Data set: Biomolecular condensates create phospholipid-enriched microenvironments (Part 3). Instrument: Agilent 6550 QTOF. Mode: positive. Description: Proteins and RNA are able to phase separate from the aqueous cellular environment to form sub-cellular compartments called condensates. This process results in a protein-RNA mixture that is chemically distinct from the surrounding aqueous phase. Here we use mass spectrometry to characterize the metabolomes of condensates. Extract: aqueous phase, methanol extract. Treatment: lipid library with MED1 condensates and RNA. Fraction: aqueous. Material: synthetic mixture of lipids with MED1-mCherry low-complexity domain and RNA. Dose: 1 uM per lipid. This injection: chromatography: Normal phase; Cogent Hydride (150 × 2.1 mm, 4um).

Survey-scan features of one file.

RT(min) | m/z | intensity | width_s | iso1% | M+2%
27.80 | 239.128 | 2.5e4 | 57 | - | -
27.80 | 264.244 | 1.1e4 | 68 | - | -
27.80 | 279.230 | 1.1e4 | 50 | - | -
27.82 | 291.231 | 1.4e4 | 22 | - | -
27.85 | 274.204 | 1.0e4 | 10 | - | -
27.85 | 167.072 | 9.9e3 | 7 | - | -
27.85 | 269.210 | 9.5e3 | 6 | - | -
27.86 | 143.107 | 1.0e4 | 53 | - | -
27.86 | 243.170 | 9.1e3 | 6 | - | -
27.88 | 371.261 | 1.0e4 | 6 | - | -
27.90 | 386.255 | 9.8e3 | 6 | - | -
27.91 | 190.108 | 1.2e4 | 19 | - | -
27.96 | 179.144 | 1.3e4 | 75 | - | -
27.96 | 163.112 | 1.2e4 | 79 | - | -
27.96 | 352.235 | 9.3e3 | 6 | - | -
28.00 | 253.247 | 1.0e4 | 17 | - | -
28.00 | 211.206 | 9.9e3 | 16 | - | -
28.01 | 313.148 | 1.0e4 | 28 | - | -
28.01 | 215.164 | 1.0e4 | 14 | - | -
28.10 | 232.156 | 1.2e4 | 58 | - | -
28.10 | 133.051 | 1.1e4 | 45 | - | -
28.11 | 143.082 | 1.3e4 | 69 | - | -
28.13 | 283.264 | 1.3e4 | 13 | - | -
28.13 | 137.097 | 9.6e3 | 10 | - | -
28.15 | 386.256 | 1.1e4 | 13 | - | -
28.20 | 229.180 | 1.2e4 | 5 | - | -
28.20 | 281.249 | 1.0e4 | 39 | - | -
28.23 | 281.211 | 1.1e4 | 21 | - | -
28.28 | 159.104 | 1.0e4 | 7 | - | -
28.31 | 270.144 | 9.9e3 | 11 | - | -
28.34 | 266.184 | 1.3e4 | 79 | - | -
28.34 | 313.147 | 1.0e4 | 7 | - | -
28.34 | 261.186 | 9.8e3 | 14 | - | -
28.36 | 190.108 | 1.1e4 | 41 | - | -
28.39 | 291.231 | 1.3e4 | 12 | - | -
28.41 | 215.164 | 1.0e4 | 12 | - | -
28.44 | 223.098 | 1.1e4 | 9 | - | -
28.49 | 167.072 | 1.0e4 | 8 | - | -
28.49 | 177.057 | 1.0e4 | 16 | - | -
28.53 | 197.120 | 1.2e4 | 14 | - | -
28.54 | 121.065 | 1.0e4 | 13 | - | -
28.56 | 269.209 | 1.1e4 | 9 | - | -
28.56 | 281.211 | 9.8e3 | 5 | - | -
28.59 | 191.144 | 9.7e3 | 8 | - | -
28.61 | 239.128 | 2.4e4 | 9 | - | -
28.76 | 219.105 | 1.8e4 | 8 | - | -
28.79 | 228.233 | 1.1e4 | 30 | - | -
28.79 | 264.244 | 1.0e4 | 9 | - | -
28.81 | 449.291 | 1.1e4 | 50 | - | -
